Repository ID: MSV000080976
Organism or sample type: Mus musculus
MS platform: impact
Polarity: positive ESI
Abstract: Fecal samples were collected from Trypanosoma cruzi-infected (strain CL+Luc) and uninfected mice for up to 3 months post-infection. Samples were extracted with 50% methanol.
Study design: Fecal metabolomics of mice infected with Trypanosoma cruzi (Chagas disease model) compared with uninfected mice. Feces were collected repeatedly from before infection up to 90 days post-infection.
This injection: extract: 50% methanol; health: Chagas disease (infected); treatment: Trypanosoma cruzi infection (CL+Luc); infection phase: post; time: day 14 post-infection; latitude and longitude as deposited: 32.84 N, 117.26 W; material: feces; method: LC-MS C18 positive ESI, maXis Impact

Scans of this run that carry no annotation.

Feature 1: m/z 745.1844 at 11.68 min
+ (below 4%): m/z 99.086 157.108 175.138 186.128 233.179 313.204 331.213 351.229 371.246 409.773 438.795 554.878 583.397 583.898 612.417 680.466 738.509
++ (4-15%): m/z 117.095 380.250 389.255 409.272 438.293 447.297 467.313 467.815 496.335 496.835 505.337 525.355 525.856 554.376 563.380 621.422 679.465 737.506
++++ (above 50% of base peak): m/z 745.185

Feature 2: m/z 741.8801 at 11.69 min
+++ (15-50%): m/z 157.108 157.127 186.129 313.203 351.230 371.244 380.752 409.774 438.794 525.858 554.878 583.398 583.897 612.420 622.425 680.470 738.508 740.250
++++ (above 50% of base peak): m/z 117.096 175.138 380.250 389.256 409.272 438.293 447.297 467.314 467.815 496.335 496.836 505.338 525.356 554.377 563.381 621.423 679.465 737.505

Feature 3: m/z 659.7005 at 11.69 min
+ (below 4%): m/z 133.091 158.967 175.138 380.249 389.257 433.288 438.289 447.295 460.295 467.816 482.317 496.338 512.336 518.351 525.354 540.364 540.858 547.365 554.376 555.368 562.876 584.385 591.397 598.403 656.700
++ (4-15%): m/z 117.096 417.270 475.311 504.336 656.195 656.440 656.942
++++ (above 50% of base peak): m/z 659.700

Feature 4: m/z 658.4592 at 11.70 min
++ (4-15%): m/z 351.230 380.248 381.241 405.252 453.299 496.335 505.338 519.340 526.345 533.350 583.389 613.916 621.420 627.420 651.430 656.949
+++ (15-50%): m/z 117.096 409.267 424.285 438.291 439.285 461.300 482.322 497.322 504.329 511.344 562.376 655.442 655.947 656.699
++++ (above 50% of base peak): m/z 656.194 656.444

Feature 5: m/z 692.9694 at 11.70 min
++ (4-15%): m/z 115.082 117.096 133.092 380.248 389.251 431.284 433.269 435.288 438.297 447.288 460.303 467.817 475.312 518.349 525.856 547.362 554.373 554.872 583.399 612.418 612.921 679.460 681.454 689.451
+++ (15-50%): m/z 175.138 409.267 467.311 496.335 525.357
++++ (above 50% of base peak): m/z 692.968

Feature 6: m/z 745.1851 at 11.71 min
+ (below 4%): m/z 157.110 175.138 186.130 233.179 313.203 351.230 371.245 380.753 409.774 438.795 506.343 525.857 554.880 583.399 583.899 612.419 680.471 738.510
++ (4-15%): m/z 117.096 380.251 389.256 409.273 438.293 447.297 467.314 467.815 496.335 496.838 505.338 525.356 554.378 563.381 621.425 679.465 737.508
++++ (above 50% of base peak): m/z 745.186

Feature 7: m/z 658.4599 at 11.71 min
+++ (15-50%): m/z 117.098 133.092 313.204 402.262 424.280 438.291 447.296 453.295 454.298 482.314 482.819 489.324 496.342 497.329 504.333 504.843 511.340 525.358 526.346 535.353 540.362 541.351 653.421 656.932
++++ (above 50% of base peak): m/z 395.259 655.948 656.194 656.446 656.695

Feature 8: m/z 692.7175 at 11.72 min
++ (4-15%): m/z 87.049 117.095 175.138 233.178 351.227 371.247 380.247 389.254 409.273 438.794 447.295 460.309 467.315 467.818 496.333 505.340 525.356 525.859 554.376 583.394 612.424 641.947 679.460 690.467
+++ (15-50%): m/z 438.293
++++ (above 50% of base peak): m/z 692.717

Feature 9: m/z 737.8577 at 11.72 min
+++ (15-50%): m/z 87.049 99.086 115.080 157.109 157.127 186.129 215.153 233.179 313.202 331.217 351.230 371.244 409.775 438.793 467.816 496.835 525.860 554.375 554.883 583.402 612.420 735.450
++++ (above 50% of base peak): m/z 117.096 175.138 380.252 389.255 409.271 438.292 447.297 467.314 496.334 505.341 525.356 563.383 621.422 679.464

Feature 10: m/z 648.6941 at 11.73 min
+ (below 4%): m/z 115.078 158.971 373.238 377.224 380.246 460.809 467.313 475.309 505.338 526.362 540.358 547.376 569.378 576.897 612.428 646.186
++ (4-15%): m/z 409.274 424.274 431.284 496.335 504.339 584.404 645.694 645.943 646.435 646.926
+++ (15-50%): m/z 645.193 645.447
++++ (above 50% of base peak): m/z 648.692

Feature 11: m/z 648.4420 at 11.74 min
+ (below 4%): m/z 117.095 157.126 388.243 389.253 409.268 419.264 431.280 438.289 439.286 460.299 504.338 511.342 525.856 547.367 554.878 569.385 576.399 621.414
++ (4-15%): m/z 447.292 496.334 525.358 554.374 644.937 645.691 645.931 646.435
+++ (15-50%): m/z 645.186 645.436
++++ (above 50% of base peak): m/z 648.440

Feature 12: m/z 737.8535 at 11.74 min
+++ (15-50%): m/z 99.084 108.090 115.079 157.108 157.125 186.128 215.149 233.180 313.202 351.228 371.244 380.249 409.771 438.790 467.814 496.835 525.855 554.376 554.877 583.397 612.418 680.466 735.457
++++ (above 50% of base peak): m/z 117.095 175.137 389.253 409.271 438.292 447.295 467.312 496.334 505.337 525.353 563.377 621.419 679.462

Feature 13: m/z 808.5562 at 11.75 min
+ (below 4%): m/z 99.087 157.125 175.137 194.129 233.179 388.248 389.256 409.271 417.266 438.290 447.298 463.291 467.306 482.318 496.331 504.328 525.353 525.853 533.349 533.851 562.369 563.376 591.398 620.415 737.503 745.520 753.501 759.521 759.861 760.195
++ (4-15%): m/z 117.095 446.287 475.310 621.419 679.461
++++ (above 50% of base peak): m/z 808.555

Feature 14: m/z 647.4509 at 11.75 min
++ (4-15%): m/z 99.085 117.098 157.126 395.254 402.266 409.273 424.277 431.274 432.280 438.292 482.317 496.331 504.329 519.337 525.857 540.867 547.358 569.382 583.390 583.899 605.416 612.421 634.431 637.422
+++ (15-50%): m/z 175.137 645.688 645.938
++++ (above 50% of base peak): m/z 644.932 645.185 645.435

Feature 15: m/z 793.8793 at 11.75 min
+ (below 4%): m/z 99.086 117.095 157.128 366.233 380.250 395.255 395.757 409.270 419.264 447.299 453.796 477.305 496.836 511.841 540.855 569.378 621.418 679.461 737.503 767.512 791.539
++ (4-15%): m/z 175.139 424.274 438.291 453.297 467.312 482.315 496.333 511.339 525.351 540.357 744.846 745.183 745.519 745.854
++++ (above 50% of base peak): m/z 793.883

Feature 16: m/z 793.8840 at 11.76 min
+ (below 4%): m/z 99.085 157.127 175.138 186.128 233.179 366.233 380.251 389.255 409.269 419.265 424.276 447.297 482.817 496.335 525.352 535.348 540.359 554.380 563.383 569.381 621.422 679.461 709.477 737.506 745.857 767.510
++ (4-15%): m/z 117.094 438.293 453.298 467.315 482.318 511.337 744.846 745.182 745.516
++++ (above 50% of base peak): m/z 793.881

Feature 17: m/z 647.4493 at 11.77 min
++ (4-15%): m/z 533.853 591.390
+++ (15-50%): m/z 99.085 380.250 409.269 419.266 424.278 431.281 432.272 438.292 447.294 453.291 460.311 467.318 482.316 496.327 525.355 525.851 533.352 548.358 554.376 577.389 634.435 644.934 645.686 645.935
++++ (above 50% of base peak): m/z 645.189 645.436

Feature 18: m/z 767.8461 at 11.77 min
+ (below 4%): m/z 763.855 766.020
++ (4-15%): m/z 226.955 746.182 746.520 765.865
+++ (15-50%): m/z 745.852 765.199 765.533
++++ (above 50% of base peak): m/z 744.848 745.182 745.515 764.196 764.529 764.863

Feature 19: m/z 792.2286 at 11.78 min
+++ (15-50%): m/z 99.085 117.096 157.127 175.137 233.177 380.247 395.257 409.271 419.263 424.279 438.292 438.794 447.296 453.298 453.797 460.303 467.311 477.304 482.320 496.335 511.338 535.350 540.357 554.378 563.380 569.378 621.421 651.427 679.464 709.466 737.503 745.854 767.519
++++ (above 50% of base peak): m/z 744.849 745.181 745.517

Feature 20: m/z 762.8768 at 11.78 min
+ (below 4%): m/z 438.289 467.311
++ (4-15%): m/z 745.516 745.854 760.862 761.197
+++ (15-50%): m/z 744.847 745.183 760.527
++++ (above 50% of base peak): m/z 759.524 759.858 760.192

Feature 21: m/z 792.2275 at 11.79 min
+++ (15-50%): m/z 87.049 99.084 115.080 117.095 175.137 186.128 233.179 351.229 380.251 389.256 395.255 409.270 424.276 424.777 438.293 447.293 453.295 467.310 477.304 482.317 496.333 511.338 525.352 540.357 540.860 554.375 563.381 569.380 583.392 679.461 709.471 737.503 745.847
++++ (above 50% of base peak): m/z 744.850 745.182 745.517

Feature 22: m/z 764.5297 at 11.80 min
+ (below 4%): m/z 157.127 351.230 380.249 583.895 612.417
++ (4-15%): m/z 117.095 175.137 186.128 389.252 409.273 438.291 438.789 447.295 467.310 467.814 496.333 496.830 505.335 525.356 525.854 554.376 563.380 583.396 621.417 679.468 737.501 746.184 760.525 761.195 761.520
+++ (15-50%): m/z 745.516 745.851 760.861
++++ (above 50% of base peak): m/z 744.848 745.184 764.530

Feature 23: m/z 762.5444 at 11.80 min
+ (below 4%): m/z 380.249 438.290 447.297 467.311 563.378 621.418 679.462
++ (4-15%): m/z 496.334 745.513 760.863
+++ (15-50%): m/z 744.847 745.184 760.525
++++ (above 50% of base peak): m/z 759.523 759.857 760.193

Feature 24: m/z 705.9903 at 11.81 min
+++ (15-50%): m/z 87.048 117.094 157.125 158.969 175.137 233.179 432.273 447.289 461.295 467.305 468.302 496.324 505.329 519.329 548.361 548.856 563.366 569.374 577.375 613.408 642.421 670.445 670.703 679.464 692.975 702.485 703.230 704.224 704.479
++++ (above 50% of base peak): m/z 226.956 702.736 702.982 703.470 703.724 703.971

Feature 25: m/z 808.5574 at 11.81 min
+ (below 4%): m/z 99.085 115.077 175.137 186.128 359.225 380.248 409.269 417.268 446.289 447.294 496.330 505.334 533.350 554.377 562.368 563.376 583.394 591.395 621.423 637.418 649.439 679.462 695.461 737.496 753.503 759.519 759.861
++ (4-15%): m/z 117.094 438.294 467.309 475.308 504.333 744.841 745.184 745.516
++++ (above 50% of base peak): m/z 808.558

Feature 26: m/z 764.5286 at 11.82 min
+ (below 4%): m/z 99.086 351.227 409.772 438.788 583.397 738.509 761.521
++ (4-15%): m/z 117.095 175.137 186.128 380.248 389.253 409.271 438.291 447.293 467.311 467.813 496.332 496.837 505.338 525.353 525.856 554.371 563.378 621.422 679.461 737.503 746.181 760.529 760.863 761.203
+++ (15-50%): m/z 745.518 745.848
++++ (above 50% of base peak): m/z 744.847 745.181 764.529

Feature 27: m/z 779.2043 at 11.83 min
+ (below 4%): m/z 99.084 175.137 186.127 351.233 375.241 380.250 389.251 409.764 433.277 467.813 491.322 496.832 525.855 547.366 576.389 679.455 723.491 760.526
++ (4-15%): m/z 117.094 373.243 409.269 431.282 438.292 447.294 460.303 467.309 489.321 496.334 518.341 525.354 621.425 737.499 759.523 759.855 760.196
++++ (above 50% of base peak): m/z 779.206

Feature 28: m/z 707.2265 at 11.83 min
+ (below 4%): m/z 563.373 670.951
++ (4-15%): m/z 87.048 99.085 117.096 133.088 151.088 186.128 389.252 395.251 438.288 447.295 475.310 496.340 504.331 505.333 533.356 540.357 541.344 577.377 584.385 670.451 671.450 692.460 692.967 693.465 703.719 703.969 704.225 704.475 704.969 705.463
++++ (above 50% of base peak): m/z 707.228

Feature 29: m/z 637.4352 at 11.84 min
+ (below 4%): m/z 99.085 362.936 380.248 409.270 424.272 446.282 453.296 468.297 504.308 635.432
++ (4-15%): m/z 90.983 395.260 409.772 438.294 482.310 496.331 525.360 525.862 526.842 540.367 555.364 583.394 633.927 634.682
+++ (15-50%): m/z 158.967 226.955 634.188 634.424
++++ (above 50% of base peak): m/z 637.432

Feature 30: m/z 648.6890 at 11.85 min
+ (below 4%): m/z 374.230 380.250 431.277 432.271 435.256 438.292 447.294 453.299 460.308 467.312 489.322 490.316 496.333 496.840 511.338 519.342 525.353 525.850 547.368 548.356 554.372 554.877 555.365 563.381 577.380 583.396 583.899 646.943
++ (4-15%): m/z 409.271 467.817 646.425
++++ (above 50% of base peak): m/z 648.689
